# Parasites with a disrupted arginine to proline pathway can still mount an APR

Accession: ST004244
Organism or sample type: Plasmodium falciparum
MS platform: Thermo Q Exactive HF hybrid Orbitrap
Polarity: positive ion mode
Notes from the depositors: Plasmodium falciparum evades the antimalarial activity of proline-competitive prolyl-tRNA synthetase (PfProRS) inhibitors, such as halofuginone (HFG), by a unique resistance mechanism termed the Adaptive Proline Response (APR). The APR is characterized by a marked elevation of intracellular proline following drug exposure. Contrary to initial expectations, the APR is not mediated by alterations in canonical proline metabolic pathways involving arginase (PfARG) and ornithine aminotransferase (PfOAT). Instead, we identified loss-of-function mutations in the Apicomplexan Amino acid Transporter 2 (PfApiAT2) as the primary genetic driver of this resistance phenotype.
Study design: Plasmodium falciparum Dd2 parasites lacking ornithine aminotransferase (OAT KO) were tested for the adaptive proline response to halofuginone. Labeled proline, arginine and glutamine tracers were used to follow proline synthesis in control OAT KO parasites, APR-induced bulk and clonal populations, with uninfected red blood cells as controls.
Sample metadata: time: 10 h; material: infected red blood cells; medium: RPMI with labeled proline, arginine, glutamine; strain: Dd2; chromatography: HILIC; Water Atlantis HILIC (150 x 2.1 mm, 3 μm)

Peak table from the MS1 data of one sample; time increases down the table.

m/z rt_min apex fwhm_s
196.169 3.37 2.7e6 2
685.173 3.37 1.1e6 12
187.225 3.37 8.4e5 2
632.170 3.38 1.3e6 12
195.088 3.39 1.4e6 2
187.225 3.39 7.9e5 1
153.077 3.39 5.4e5 2
74.096 3.39 5.8e5 6
113.034 3.39 5.2e5 1
114.091 3.40 2.4e6 2
100.075 3.40 2.7e6 2
250.987 3.41 1.7e6 5
118.065 3.41 4.3e5 4
187.225 3.42 7.7e5 1
113.035 3.43 5.5e5 7
153.077 3.43 4.7e5 2
347.123 3.44 5.7e5 24
158.027 3.44 1.1e6 17
673.695 3.44 5.3e5 35
118.065 3.44 4.8e5 2
250.987 3.45 1.8e6 2
198.185 3.46 3.7e6 5
100.075 3.46 2.7e6 2
196.169 3.47 2.7e6 6
187.225 3.47 8.6e5 2
153.077 3.47 4.9e5 2
195.088 3.48 1.6e6 9
745.231 3.48 7.4e5 11
692.227 3.52 7.5e5 11
100.076 3.54 2.3e6 2
187.225 3.54 8.9e5 5
674.196 3.56 4.5e5 33
250.987 3.56 2.1e6 9
115.095 3.58 2.7e6 4
102.128 3.58 9.6e5 2
187.225 3.58 9.8e5 2
153.077 3.58 5.3e5 8
118.065 3.60 4.8e5 8
125.090 3.62 6.0e5 2
198.185 3.62 3.9e6 7
195.088 3.63 1.6e6 1
187.225 3.64 9.9e5 6
74.096 3.64 5.4e5 6
250.987 3.65 2.2e6 3
102.128 3.65 8.7e5 5
187.225 3.65 1.0e6 1
265.003 3.65 8.3e5 71
198.185 3.65 4.0e6 3
355.063 3.65 3.7e6 16
100.075 3.65 2.9e6 13
196.169 3.65 2.8e6 7
195.088 3.65 1.5e6 3
153.077 3.66 4.9e5 4
74.096 3.67 4.9e5 6
356.066 3.68 7.7e5 15
153.077 3.68 4.8e5 2
158.027 3.69 9.3e5 5
187.225 3.69 8.2e5 1
118.065 3.69 5.6e5 2
198.185 3.71 3.7e6 3
115.095 3.71 2.4e6 3
250.987 3.71 2.1e6 22
102.128 3.71 8.5e5 6
195.088 3.74 1.5e6 7
196.169 3.76 2.6e6 3
118.065 3.76 5.3e5 9
198.185 3.76 3.7e6 6
100.075 3.79 2.8e6 2
314.087 3.80 1.3e6 15
153.077 3.80 4.8e5 8
102.128 3.80 7.1e5 3
313.091 3.81 6.5e5 13
196.169 3.82 2.6e6 3
100.075 3.83 2.6e6 3
123.055 3.84 2.2e6 4
102.128 3.84 6.1e5 2
100.075 3.85 2.6e6 1
102.128 3.86 6.4e5 2
198.185 3.87 3.5e6 3
123.055 3.87 2.7e6 2
195.088 3.87 1.3e6 3
123.055 3.90 3.1e6 3
100.075 3.90 2.8e6 2
198.185 3.91 3.6e6 10
168.123 3.91 4.2e5 3
196.169 3.92 2.5e6 13
195.088 3.92 1.2e6 3
118.065 3.92 4.5e5 3
123.056 3.93 2.7e6 1
168.123 3.93 5.4e5 1
153.077 3.93 4.4e5 21
654.131 3.95 1.1e6 11
671.158 3.95 7.2e5 12
618.154 3.95 1.3e6 11
118.065 3.96 4.5e5 2
195.088 3.96 1.1e6 3
158.027 3.98 1.1e6 20
168.123 3.99 6.1e5 3
173.078 3.99 4.5e5 7
195.088 4.00 1.1e6 2
664.160 4.00 8.2e5 10
717.163 4.00 5.2e5 10
177.043 4.02 5.0e5 29
195.088 4.04 9.6e5 3
102.128 4.05 5.1e5 2
89.060 4.06 6.5e5 14
158.027 4.07 9.7e5 1
141.000 4.07 4.7e5 31
118.065 4.07 4.8e5 3
196.169 4.08 2.5e6 4
102.128 4.08 4.8e5 4
130.159 4.08 4.9e5 3
177.043 4.09 5.3e5 2
118.065 4.10 5.0e5 3
158.027 4.10 1.0e6 3
168.123 4.11 6.5e5 2
198.185 4.11 3.6e6 4
121.040 4.12 3.5e6 3
139.050 4.12 3.4e6 2
216.085 4.12 6.5e5 28
89.060 4.12 5.7e5 5
168.123 4.13 6.0e5 2
173.078 4.13 5.6e5 10
279.093 4.13 1.1e6 42
198.185 4.14 3.4e6 1
102.128 4.15 4.0e5 1
250.987 4.16 1.4e6 1
195.088 4.16 8.2e5 3
686.157 4.16 4.0e5 7
125.090 4.16 1.1e6 2
114.091 4.17 7.8e5 5
650.181 4.18 3.5e6 6
198.185 4.18 3.3e6 5
250.987 4.18 1.2e6 1
703.184 4.18 1.9e6 6
118.065 4.18 4.7e5 3
100.075 4.18 2.4e6 3
158.027 4.18 1.2e6 6
250.987 4.20 1.4e6 2
195.088 4.20 7.9e5 7
177.043 4.20 5.7e5 7
195.123 4.21 4.3e5 1
177.043 4.22 6.1e5 2
130.159 4.23 1.0e6 8
198.185 4.24 3.4e6 4
187.225 4.24 3.4e6 3
250.987 4.25 1.3e6 4
196.169 4.26 2.3e6 3
616.175 4.27 1.9e6 6
288.289 4.27 1.7e6 6
122.043 4.27 4.2e5 4
158.027 4.28 1.2e6 5
100.075 4.28 2.5e6 11
151.096 4.28 5.1e5 5
187.225 4.28 3.8e6 2
177.043 4.28 7.0e5 4
338.049 4.32 2.0e6 40
713.065 4.32 1.2e6 36
177.043 4.32 7.2e5 5
285.046 4.32 6.7e5 35
158.027 4.33 1.2e6 2
130.159 4.34 2.1e6 4
250.987 4.34 1.3e6 4
446.053 4.34 1.3e6 71
216.085 4.35 8.8e5 12
198.185 4.35 3.4e6 1
130.159 4.35 1.9e6 1
196.169 4.35 2.4e6 2
118.065 4.35 5.9e5 5
141.000 4.36 5.8e5 10
250.987 4.37 1.2e6 28
130.159 4.37 2.0e6 1
196.126 4.37 7.0e5 14
217.104 4.38 1.1e6 13
100.075 4.39 2.4e6 2
121.040 4.39 8.6e5 4
216.085 4.39 9.2e5 4
118.065 4.39 6.2e5 2
516.208 4.39 4.9e5 7
711.068 4.41 1.0e6 44
179.040 4.41 7.2e5 21
177.043 4.41 7.2e5 3
118.065 4.42 6.2e5 2
158.027 4.42 1.7e6 5
198.185 4.43 3.4e6 6
100.076 4.43 2.5e6 4
196.169 4.43 2.5e6 6
125.090 4.45 1.0e6 2
298.096 4.46 1.5e6 11
314.091 4.46 1.3e6 11
130.159 4.46 2.7e6 3
125.090 4.46 9.3e5 1
158.027 4.47 1.4e6 1
198.185 4.47 3.4e6 1
100.075 4.47 2.4e6 1
202.216 4.48 9.0e5 2
125.090 4.48 9.8e5 6
198.185 4.49 3.4e6 4
118.065 4.49 7.0e5 4
186.225 4.50 4.4e5 6
158.027 4.50 1.9e6 2
130.159 4.50 3.0e6 3
202.216 4.51 1.0e6 3
158.027 4.52 2.0e6 3
216.085 4.52 1.1e6 6
130.159 4.53 3.4e6 2
202.216 4.54 8.9e5 4
177.043 4.54 5.8e5 5
118.065 4.56 8.1e5 4
141.000 4.56 6.5e5 2
195.088 4.56 6.2e5 19
158.027 4.57 1.8e6 2
125.090 4.57 9.7e5 1
102.128 4.58 4.0e5 3
125.090 4.58 9.2e5 2
216.085 4.59 1.1e6 5
130.159 4.62 2.9e6 3
177.043 4.62 4.4e5 2
195.088 4.62 6.2e5 3
198.185 4.63 3.3e6 4
118.065 4.63 8.2e5 2
550.628 4.63 5.9e5 3
158.027 4.64 2.5e6 3
100.075 4.64 2.4e6 7
141.000 4.64 8.7e5 5
522.597 4.65 6.6e5 3
130.159 4.65 2.7e6 2
100.076 4.65 2.3e6 2
186.216 4.66 4.1e5 3
202.216 4.66 7.7e5 4
195.088 4.66 7.0e5 8
102.128 4.66 4.2e5 4
196.169 4.66 2.3e6 6
177.043 4.66 5.0e5 2
458.471 4.67 1.3e6 3
100.075 4.68 2.4e6 3
118.065 4.68 8.6e5 3
202.217 4.70 1.1e6 1
140.053 4.70 1.1e6 3
118.065 4.70 9.4e5 5
141.000 4.70 8.1e5 2
216.085 4.71 1.2e6 3
100.075 4.71 2.3e6 2
202.216 4.72 1.0e6 2
186.217 4.72 4.9e5 4
186.225 4.73 5.6e5 6
130.159 4.74 3.8e6 6
326.377 4.74 6.1e5 3
186.217 4.74 5.8e5 6
186.217 4.74 4.9e5 2
150.055 4.74 4.8e5 5
239.148 4.75 1.2e6 1
90.089 4.75 8.8e5 1
90.090 4.75 1.2e6 1
394.322 4.76 4.1e5 2
90.089 4.77 3.0e6 2
90.090 4.77 2.1e6 2
202.216 4.77 1.3e6 4
90.340 4.77 7.8e5 2
298.346 4.77 6.5e5 4
90.341 4.77 5.7e5 3
91.053 4.77 1.4e6 3
366.291 4.77 8.7e5 3
141.000 4.77 8.9e5 11
198.185 4.78 3.3e6 3
216.085 4.78 1.1e6 4
100.075 4.78 2.4e6 3
83.081 4.79 2.6e6 2
376.356 4.79 6.2e5 2
83.332 4.79 6.0e5 2
134.096 4.79 4.2e5 3
83.082 4.79 2.9e6 2
91.054 4.79 2.0e6 3
83.333 4.79 7.0e5 2
333.322 4.79 6.8e5 2
362.253 4.80 9.6e5 12
400.251 4.80 6.4e5 7
304.299 4.80 2.9e6 3
100.075 4.80 2.4e6 1
196.169 4.80 2.3e6 4
187.228 4.80 4.9e5 2
289.292 4.80 4.0e6 10
118.065 4.81 9.9e5 3
158.027 4.81 1.9e6 2
286.273 4.81 4.3e5 5
100.075 4.82 2.2e6 1
239.148 4.82 3.9e6 3
244.263 4.82 1.6e6 3
202.216 4.83 2.4e6 4
330.300 4.83 1.5e6 5
272.294 4.83 6.5e5 5
100.075 4.84 2.4e6 2
158.027 4.84 2.2e6 5
187.219 4.84 6.1e5 5
187.227 4.85 6.6e5 1
196.169 4.85 2.2e6 3
499.056 4.85 8.2e5 27
304.284 4.85 5.9e5 6
244.263 4.86 2.1e6 4
256.175 4.86 9.6e5 10
168.065 4.87 4.0e5 3
287.080 4.89 5.2e5 6
102.128 4.89 5.0e5 6
261.130 4.89 9.4e5 8
187.144 4.89 8.6e5 16
131.162 4.89 6.7e5 7
177.043 4.89 5.9e5 15
182.190 4.89 4.6e5 7
164.056 4.89 4.0e5 4
72.071 4.89 4.0e5 7
168.065 4.90 5.4e5 2
108.081 4.90 4.0e5 10
100.075 4.91 2.4e6 4
198.185 4.91 3.0e6 4
196.169 4.91 2.1e6 4
150.055 4.91 4.2e5 8
144.982 4.92 9.5e5 1
146.980 4.92 4.8e5 9
158.027 4.92 2.2e6 3
216.085 4.92 1.2e6 3
100.075 4.93 2.3e6 1
168.065 4.93 6.6e5 4
165.113 4.93 5.3e5 4
144.982 4.94 1.5e6 2
216.085 4.94 9.6e5 2
138.049 4.95 6.5e5 2
100.075 4.95 2.2e6 1
187.225 4.96 1.3e6 4
141.000 4.96 6.3e5 2
158.096 4.96 4.2e5 2
196.169 4.96 2.0e6 3
179.040 4.97 6.6e5 2
102.128 4.97 5.5e5 3
158.027 4.98 2.2e6 4
100.076 4.98 2.2e6 2
216.085 4.98 1.2e6 10
141.000 4.98 7.9e5 2
143.118 4.98 7.8e5 4
122.097 4.98 4.4e5 1
198.185 4.99 2.9e6 4
179.040 4.99 6.4e5 2
138.043 5.00 4.4e5 4
102.128 5.01 5.4e5 3
393.049 5.01 5.1e5 18
122.097 5.01 4.8e5 2
196.169 5.02 2.1e6 2
497.059 5.02 6.8e5 27
501.053 5.02 6.6e5 25
717.059 5.02 5.5e5 25
442.059 5.02 4.6e5 22
187.225 5.02 7.5e5 6
198.185 5.03 2.8e6 1
158.027 5.03 2.0e6 2
122.097 5.04 6.2e5 1
177.043 5.04 7.0e5 8
138.043 5.04 4.8e5 3
143.118 5.05 1.3e6 4
165.113 5.05 8.5e5 7
198.185 5.06 2.7e6 4
196.169 5.07 1.9e6 3
138.049 5.07 1.1e6 2
336.052 5.07 9.8e5 26
177.043 5.07 7.3e5 5
179.040 5.07 7.0e5 2
122.097 5.07 6.1e5 1
118.065 5.08 6.2e5 4
143.118 5.08 1.4e6 2
444.056 5.09 1.1e6 70
715.062 5.09 1.0e6 70
391.052 5.09 5.0e5 26
287.043 5.09 4.3e5 31
283.049 5.09 4.0e5 65
165.113 5.10 9.5e5 4
122.097 5.10 6.7e5 3
709.071 5.10 5.2e5 17
74.096 5.10 4.1e5 7
340.046 5.11 1.5e6 26
448.050 5.11 8.3e5 66
179.040 5.11 7.0e5 4
342.043 5.11 6.6e5 20
122.097 5.12 5.7e5 2
339.288 5.14 1.4e6 3
165.113 5.14 8.5e5 8
792.573 5.15 2.9e6 3
625.517 5.15 2.2e6 3
790.557 5.15 2.0e6 3
627.533 5.15 1.7e6 3
764.541 5.15 1.4e6 3
749.530 5.15 1.4e6 3
788.542 5.15 1.1e6 3
591.534 5.15 1.0e6 3
597.487 5.15 9.5e5 3
773.531 5.15 8.8e5 3
623.502 5.15 7.7e5 3
563.502 5.15 7.1e5 3
771.514 5.15 6.5e5 3
651.533 5.15 5.7e5 3
692.521 5.15 5.4e5 4
337.273 5.15 5.0e5 3
173.021 5.15 4.6e5 2
